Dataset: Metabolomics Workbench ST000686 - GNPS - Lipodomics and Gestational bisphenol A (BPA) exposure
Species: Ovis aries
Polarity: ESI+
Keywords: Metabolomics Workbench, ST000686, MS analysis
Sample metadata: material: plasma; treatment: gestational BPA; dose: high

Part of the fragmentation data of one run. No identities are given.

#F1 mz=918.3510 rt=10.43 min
MZ           Intensity
=========================
611.878      27
612.885      253
613.890      999
614.896      274
918.348      908

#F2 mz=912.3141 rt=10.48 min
MZ           Intensity
=========================
591.530      372
607.851      192
608.858      225
609.864      220
610.870      139
611.877      117
625.517      113
895.770      113
905.757      162
912.312      999

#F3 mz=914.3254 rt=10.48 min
MZ           Intensity
=========================
593.546      40
608.859      28
609.864      275
610.871      321
611.877      246
612.882      131
613.890      57
615.533      30
897.783      28
914.326      999

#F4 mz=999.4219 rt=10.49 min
MZ           Intensity
=========================
100.113      49
612.865      41
613.892      147
634.859      48
920.350      34
923.305      999
923.868      26
939.329      23
963.953      23
999.418      485

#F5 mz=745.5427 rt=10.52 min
MZ           Intensity
=========================
147.117      16
161.133      20
184.071      29
243.209      25
287.269      11
317.177      404
335.189      26
369.350      183
377.198      51
745.540      999

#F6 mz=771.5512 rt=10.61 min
MZ           Intensity
=========================
135.117      11
147.113      15
161.133      18
184.074      14
343.193      529
361.206      24
369.352      143
403.213      28
771.558      999

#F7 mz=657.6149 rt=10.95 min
MZ           Intensity
=========================
135.117      8
147.116      9
149.132      5
161.131      12
175.147      6
243.210      5
289.271      171
369.351      106
370.354      5
657.615      999

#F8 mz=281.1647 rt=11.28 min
MZ           Intensity
=========================
121.028      102
122.031      54
123.033      39
149.023      824
150.026      971
151.028      999
205.087      45
206.088      100
207.089      66
281.165      123

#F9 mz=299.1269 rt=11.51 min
MZ           Intensity
=========================
80.947       202
96.951       228
130.937      757
135.001      180
187.000      999
217.077      65
238.933      256
239.997      82
243.061      442
299.123      408

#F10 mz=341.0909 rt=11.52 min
MZ           Intensity
=========================
152.062      61
165.068      65
228.089      43
229.038      51
280.978      52
281.050      103
281.244      58
299.253      70
301.138      58
341.092      999

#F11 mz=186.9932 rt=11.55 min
MZ           Intensity
=========================
55.059       32
83.089       26
85.946       35
88.023       55
104.992      999
127.955      340
145.097      65
169.089      42
169.966      380
186.994      317

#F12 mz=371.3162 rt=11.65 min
MZ           Intensity
=========================
73.048       194
111.043      197
129.054      815
147.064      290
241.179      147
259.191      191
266.998      720
355.068      999
355.215      143
371.314      766

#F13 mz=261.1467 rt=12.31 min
MZ           Intensity
=========================
98.975       999
99.978       197
140.001      328
141.004      176
159.031      233
160.035      221
200.923      117
201.004      83
201.062      193
242.971      333
